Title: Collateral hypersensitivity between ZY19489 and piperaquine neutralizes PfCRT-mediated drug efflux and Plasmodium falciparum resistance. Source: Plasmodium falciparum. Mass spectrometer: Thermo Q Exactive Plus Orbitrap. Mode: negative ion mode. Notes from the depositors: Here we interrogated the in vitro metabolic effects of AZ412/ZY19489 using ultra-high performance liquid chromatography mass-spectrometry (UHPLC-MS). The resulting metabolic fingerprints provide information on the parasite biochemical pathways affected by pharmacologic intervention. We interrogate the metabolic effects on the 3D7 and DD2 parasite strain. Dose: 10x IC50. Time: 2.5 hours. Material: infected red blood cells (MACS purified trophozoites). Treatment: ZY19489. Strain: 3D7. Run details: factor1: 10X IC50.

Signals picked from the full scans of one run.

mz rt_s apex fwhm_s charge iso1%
356.318 1174 1.0e5 4 - -
485.434 1174 8.5e4 5 - -
372.312 1174 8.2e4 5 - -
552.439 1174 7.2e4 7 - -
664.456 1174 7.2e4 5 - -
331.261 1174 6.9e4 7 - -
507.256 1174 6.8e4 4 - -
403.238 1174 5.6e5 6 1 23
667.503 1174 3.8e5 6 1 40
467.187 1174 3.7e5 6 1 19
362.285 1174 3.4e5 6 1 20
757.512 1174 2.4e5 3 1 44
463.250 1174 2.2e5 6 - -
666.472 1174 1.9e5 6 1 44
429.279 1174 1.7e5 5 - -
333.232 1174 1.3e5 6 - -
690.509 1174 1.3e5 3 - -
665.524 1174 1.2e5 4 - -
694.576 1174 1.1e5 3 - -
583.507 1174 1.1e5 4 - -
411.251 1174 1.0e5 21 - -
555.476 1174 1.0e5 5 - -
611.539 1174 1.0e5 4 - -
565.208 1174 9.3e4 4 - -
680.597 1174 9.0e4 5 - -
425.220 1174 8.0e4 4 - -
278.213 1174 7.3e4 3 - -
678.472 1174 6.9e4 4 - -
662.586 1175 6.3e5 4 1 44
357.277 1175 6.1e5 6 1 19
730.503 1175 5.2e5 5 1 42
295.240 1175 4.4e5 6 1 18
716.488 1175 3.9e5 5 1 41
252.161 1175 3.6e5 6 - -
449.265 1175 3.2e5 6 1 24
461.183 1175 2.7e5 5 1 26
384.196 1175 2.5e5 7 - -
430.257 1175 1.9e5 6 - -
652.493 1175 1.7e5 5 - -
568.435 1175 1.6e5 7 - -
624.461 1175 1.4e5 5 - -
394.225 1175 1.4e5 14 - -
336.292 1175 1.1e5 5 - -
719.535 1175 9.4e4 5 - -
681.519 1175 9.1e4 4 - -
433.335 1175 8.2e4 6 - -
692.488 1175 8.1e4 3 - -
596.430 1175 8.1e4 6 - -
527.481 1175 7.4e4 3 - -
331.217 1175 7.0e4 4 - -
349.191 1175 6.8e4 8 - -
543.292 1175 6.4e4 3 - -
665.488 1175 6.1e4 4 - -
703.540 1176 3.5e5 5 1 49
260.187 1176 3.3e5 6 - -
431.314 1176 1.1e5 20 - -
410.340 1176 1.1e5 4 - -
352.262 1176 1.0e5 5 - -
691.502 1176 9.2e4 4 - -
649.555 1176 8.6e4 4 - -
308.260 1176 6.8e4 3 - -
398.211 1176 2.4e5 7 1 28
495.261 1176 8.6e4 3 - -
361.222 1176 7.4e4 3 - -
415.355 1176 7.3e4 12 - -
426.324 1176 6.9e4 5 - -
263.130 1177 3.9e5 6 - -
362.218 1177 2.0e5 5 - -
595.507 1177 1.9e5 5 - -
562.424 1177 6.9e4 6 - -
263.214 1177 5.3e5 5 1 18
453.371 1177 4.2e5 7 1 31
300.238 1177 3.7e5 19 - -
636.461 1177 3.6e5 4 1 31
338.235 1177 2.8e5 39 1 24
636.534 1177 1.8e5 5 1 45
393.350 1177 1.0e5 6 - -
525.392 1177 9.1e4 5 - -
815.404 1177 9.0e4 3 - -
617.419 1177 8.0e4 3 - -
341.318 1177 6.0e4 5 - -
604.471 1178 3.8e5 4 1 40
348.219 1178 2.7e5 29 - -
358.225 1178 2.7e5 77 - -
395.256 1178 2.0e5 22 1 24
364.181 1178 1.7e5 5 - -
301.250 1178 1.5e5 7 - -
551.408 1178 1.3e5 6 - -
566.419 1178 1.0e5 4 - -
514.286 1178 8.9e4 3 - -
535.413 1178 8.9e4 3 - -
716.336 1178 8.7e4 2 - -
356.265 1178 8.0e4 25 - -
328.240 1178 5.9e4 2 - -
537.392 1178 6.3e5 4 1 33
373.221 1178 5.8e5 5 1 14
280.180 1178 3.6e5 5 1 15
323.235 1178 3.4e5 7 1 17
350.196 1178 3.0e5 5 - -
359.212 1178 2.3e5 6 - -
373.245 1178 2.2e5 9 - -
304.170 1178 1.9e5 5 - -
265.193 1178 1.7e5 6 - -
608.430 1178 1.4e5 6 - -
495.345 1178 1.3e5 6 - -
592.434 1178 1.1e5 5 - -
623.100 1178 1.1e5 5 - -
564.403 1178 9.1e4 3 - -
430.302 1178 7.4e4 21 - -
410.275 1178 7.3e4 17 - -
622.482 1178 7.1e4 3 - -
392.318 1178 6.9e4 9 - -
591.440 1178 6.8e4 3 - -
306.167 1178 6.8e4 2 - -
361.209 1178 6.3e4 4 - -
355.225 1179 6.2e5 6 1 22
294.208 1179 3.1e5 13 1 18
385.180 1179 2.5e5 5 - -
404.228 1179 1.9e5 12 - -
567.403 1179 1.0e5 5 - -
469.330 1179 8.2e4 10 - -
330.210 1179 7.5e4 5 - -
372.224 1179 7.3e4 3 - -
349.214 1179 7.0e4 6 - -
536.372 1180 2.3e5 5 1 35
332.245 1180 2.2e5 6 - -
355.298 1180 1.6e5 17 - -
279.161 1180 1.5e5 5 - -
403.232 1180 1.0e5 10 - -
624.498 1180 6.4e4 2 - -
404.246 1180 6.3e4 5 - -
603.440 1180 3.6e5 3 1 36
293.188 1180 3.4e5 6 - -
316.229 1180 1.8e5 6 - -
405.260 1180 1.5e5 15 - -
257.177 1180 1.1e5 5 - -
644.467 1180 1.0e5 3 - -
404.264 1180 9.6e4 14 - -
336.215 1180 9.1e4 13 - -
268.200 1180 8.4e4 5 - -
441.171 1180 7.7e4 4 - -
549.392 1180 7.6e4 6 - -
258.172 1180 7.3e4 6 - -
364.262 1180 6.1e4 7 - -
391.275 1181 4.0e5 9 1 24
325.203 1181 1.1e5 14 - -
368.293 1181 8.8e4 10 - -
661.555 1181 8.7e4 4 - -
258.208 1181 8.7e4 6 - -
250.154 1181 7.7e4 4 - -
354.249 1181 6.6e4 13 - -
269.224 1181 6.5e4 6 - -
393.241 1181 6.2e4 51 - -
370.217 1181 5.8e5 5 1 27
332.224 1181 3.8e5 6 1 17
385.228 1181 3.0e5 7 1 17
409.272 1181 2.9e5 21 - -
440.265 1181 2.5e5 5 - -
386.256 1181 2.0e5 21 - -
396.241 1181 1.5e5 37 - -
526.497 1181 1.3e5 5 - -
439.268 1181 1.1e5 5 - -
561.393 1181 9.8e4 4 - -
357.229 1181 8.7e4 10 - -
290.214 1181 7.4e4 13 - -
371.256 1182 5.4e5 10 1 21
336.219 1182 2.8e5 23 - -
318.230 1182 2.6e5 10 - -
340.250 1182 2.2e5 6 - -
494.398 1182 1.6e5 5 - -
386.212 1182 1.5e5 6 - -
392.210 1182 1.3e5 6 - -
388.234 1182 1.2e5 7 - -
406.262 1182 9.3e4 45 - -
309.256 1182 7.4e4 5 - -
274.167 1182 6.8e4 18 - -
397.235 1182 6.4e4 6 - -
428.286 1182 6.3e4 4 - -
457.403 1182 2.5e5 33 1 31
322.240 1182 2.0e5 9 - -
285.127 1182 1.9e5 4 - -
347.212 1182 1.1e5 9 - -
326.254 1182 6.5e4 5 - -
542.368 1182 6.4e4 3 - -
271.203 1182 6.2e4 4 - -
411.324 1182 6.0e4 9 - -
305.209 1183 3.4e5 5 - -
364.251 1183 2.8e5 9 1 21
347.235 1183 2.1e5 22 - -
323.272 1183 1.6e5 31 - -
361.228 1183 1.5e5 9 - -
294.220 1183 1.2e5 5 - -
354.240 1183 1.1e5 6 - -
292.206 1183 1.1e5 4 - -
293.224 1183 1.0e5 9 - -
416.303 1183 8.9e4 3 - -
523.340 1183 7.4e4 10 - -
374.235 1183 6.7e4 6 - -
292.193 1184 6.4e5 6 1 17
299.207 1184 4.1e5 11 - -
464.303 1184 2.7e5 5 1 29
328.170 1184 1.7e5 5 - -
435.271 1184 1.6e5 5 - -
434.274 1184 9.9e4 4 - -
283.111 1184 8.5e4 3 - -
428.267 1184 8.4e4 34 - -
331.225 1184 7.7e4 7 - -
433.358 1184 7.6e4 5 - -
444.309 1184 7.2e4 10 - -
951.259 1184 6.6e4 3 - -
682.399 1184 5.9e4 3 - -
281.188 1184 5.9e4 4 - -
385.308 1184 2.1e5 20 - -
331.180 1184 1.3e5 10 - -
365.223 1184 9.7e4 5 - -
503.243 1184 9.3e4 3 - -
318.167 1184 8.8e4 4 - -
398.311 1184 7.5e4 6 - -
763.514 1184 6.6e4 2 - -
451.356 1184 6.2e4 7 - -
339.303 1184 5.9e4 2 - -
316.170 1185 2.6e5 6 - -
477.248 1185 1.7e5 4 - -
420.325 1185 1.1e5 5 - -
426.343 1185 1.1e5 8 - -
389.246 1185 1.0e5 17 - -
664.445 1185 1.0e5 3 - -
393.230 1185 7.7e4 3 - -
456.301 1185 7.0e4 3 - -
400.271 1185 6.4e4 18 - -
459.204 1185 4.9e5 5 1 24
384.241 1185 3.3e5 7 1 26
362.283 1185 3.0e5 7 1 20
341.217 1185 2.7e5 7 - -
622.398 1185 2.1e5 5 1 35
296.224 1185 1.9e5 7 - -
425.267 1185 1.3e5 18 - -
441.251 1185 9.9e4 3 - -
501.251 1185 8.1e4 3 - -
377.246 1185 7.9e4 68 - -
380.293 1185 7.8e4 10 - -
421.242 1185 6.9e4 2 - -
426.299 1185 6.6e4 5 - -
391.239 1185 6.2e4 7 - -
418.262 1185 6.2e4 5 - -
404.222 1185 6.1e4 3 - -
440.322 1185 6.1e4 7 - -
563.409 1185 6.0e4 3 - -
507.345 1185 5.9e4 5 - -
360.196 1185 5.9e4 3 - -
373.264 1185 5.9e4 3 - -
251.153 1186 5.5e5 5 1 16
283.212 1186 4.9e5 9 - -
449.175 1186 4.5e5 6 1 24
471.382 1186 2.1e5 8 1 29
438.287 1186 1.5e5 10 - -
276.198 1186 1.2e5 6 - -
407.270 1186 1.1e5 21 - -
307.204 1186 1.1e5 9 - -
805.597 1186 1.1e5 3 - -
306.185 1186 1.0e5 13 - -
521.361 1186 1.0e5 6 - -
419.233 1186 9.6e4 8 - -
669.166 1186 9.0e4 4 - -
640.351 1186 9.0e4 4 - -
375.207 1186 8.6e4 9 - -
362.246 1186 8.5e4 7 - -
422.257 1186 6.8e4 11 - -
360.220 1186 6.0e4 9 - -
722.560 1186 6.5e5 4 1 48
318.185 1186 6.3e5 6 1 16
286.203 1186 3.9e5 12 - -
373.228 1186 1.8e5 6 - -
607.507 1186 1.7e5 5 - -
358.217 1186 1.0e5 21 - -
350.283 1186 1.0e5 7 - -
304.170 1186 8.5e4 5 - -
302.190 1186 8.1e4 6 - -
285.227 1186 7.7e4 6 - -
422.304 1186 6.5e4 10 - -
542.481 1186 6.5e4 2 - -
740.513 1187 6.4e5 5 1 53
621.523 1187 5.9e5 5 1 35
609.523 1187 4.2e5 5 1 37
290.177 1187 3.2e5 10 1 20
291.161 1187 2.3e5 5 - -
288.219 1187 8.9e4 5 - -
250.201 1187 7.6e4 7 - -
386.329 1187 7.1e4 6 - -
264.035 1187 5.9e4 8 - -
431.336 1188 5.9e5 5 1 19
313.214 1188 3.0e5 21 1 22
321.256 1188 1.1e5 33 - -
662.586 1188 1.0e5 5 - -
489.214 1188 9.8e4 23 - -
430.339 1188 9.1e4 5 - -
593.528 1188 7.7e4 3 - -
376.233 1188 7.0e4 5 - -
408.311 1188 4.0e5 6 1 23
653.622 1188 3.4e5 4 1 38
515.369 1188 3.3e5 7 1 25
597.523 1188 1.4e5 4 - -
595.507 1188 1.2e5 4 - -
611.540 1188 1.2e5 3 - -
356.318 1188 1.1e5 17 - -
255.197 1188 9.4e4 9 - -
680.597 1188 7.9e4 4 - -
675.604 1188 7.6e4 3 - -
446.348 1188 7.5e4 3 - -
419.257 1188 7.2e4 4 - -
354.285 1188 7.0e4 5 - -
394.295 1188 5.9e4 4 - -
422.296 1189 6.4e5 6 1 19
277.145 1189 4.8e5 5 1 16
439.355 1189 4.6e5 9 1 27
372.277 1189 1.9e5 6 - -
514.373 1189 1.6e5 6 - -
445.322 1189 1.3e5 9 - -
329.209 1189 1.2e5 5 - -
350.175 1189 1.1e5 6 - -
626.550 1189 1.1e5 6 - -
402.341 1189 9.1e4 5 - -
485.434 1189 6.8e4 3 - -
636.534 1189 6.8e4 3 - -
625.518 1189 6.2e4 3 - -
457.366 1189 6.2e4 17 - -
330.208 1189 5.9e4 11 - -
403.275 1189 4.4e5 6 1 23
427.319 1189 3.2e5 6 1 27
543.364 1189 3.1e5 5 1 30
265.182 1189 2.3e5 5 - -
542.368 1189 1.7e5 5 - -
400.319 1189 9.0e4 6 - -
481.349 1189 8.8e4 7 - -
345.233 1189 7.5e4 6 - -
340.233 1189 6.6e4 5 - -
283.204 1189 6.2e4 14 - -
349.228 1190 5.8e5 6 - -
487.302 1190 5.5e5 5 1 24
486.305 1190 2.6e5 5 - -
285.219 1190 2.2e5 11 - -
351.225 1190 1.8e5 6 - -
523.413 1190 1.8e5 9 1 31
321.196 1190 1.3e5 10 - -
374.275 1190 9.9e4 6 - -
311.207 1190 7.1e4 6 - -
505.333 1190 5.9e4 4 - -
311.235 1190 2.9e5 18 - -
394.309 1190 1.3e5 5 - -
277.193 1190 7.1e4 14 - -
421.272 1191 4.6e5 6 1 23
314.235 1191 3.6e5 6 1 17
410.256 1191 2.4e5 49 - -
471.363 1191 1.9e5 6 - -
346.204 1191 1.7e5 6 - -
342.266 1191 1.5e5 6 - -
457.292 1191 1.1e5 5 - -
608.539 1191 9.8e4 5 - -
452.340 1191 7.9e4 16 - -
286.167 1191 7.8e4 7 - -
408.288 1191 6.2e4 5 - -
276.055 1191 5.9e4 9 - -
412.272 1192 4.3e5 7 1 24
250.182 1192 1.8e5 6 - -
459.113 1192 1.1e5 5 - -
375.251 1192 1.1e5 5 - -
290.190 1192 9.7e4 3 - -
319.240 1192 6.6e4 5 - -
441.371 1192 6.5e4 7 - -
414.288 1192 6.3e4 5 - -
816.579 1192 5.9e4 5 - -
313.251 1192 5.3e5 7 1 16
281.224 1192 4.8e5 5 1 19
373.236 1192 1.8e5 17 - -
429.254 1192 7.9e4 4 - -
301.214 1192 7.8e4 9 - -
454.302 1192 7.5e4 3 - -
508.377 1192 6.0e4 3 - -
256.193 1193 5.0e5 6 1 14
365.282 1193 2.2e5 7 - -
426.324 1193 1.4e5 5 - -
452.387 1193 1.4e5 14 - -
919.233 1193 1.3e5 5 1 51
316.229 1193 6.9e4 7 - -
401.259 1193 4.7e5 6 1 20
479.387 1193 3.1e5 6 1 27
494.398 1193 7.6e4 7 - -
644.383 1194 6.4e5 4 1 40
279.245 1194 6.2e5 5 1 18
512.408 1194 5.2e5 3 1 32
511.377 1194 2.6e5 5 - -
514.424 1194 2.4e5 4 1 28
596.466 1194 1.6e5 4 - -
485.397 1194 1.4e5 3 - -
530.419 1194 1.3e5 5 - -
557.492 1194 1.2e5 4 - -
556.435 1194 7.1e4 3 - -
544.435 1194 6.7e4 3 - -
663.341 1194 6.7e4 2 - -
509.397 1194 6.7e4 6 - -
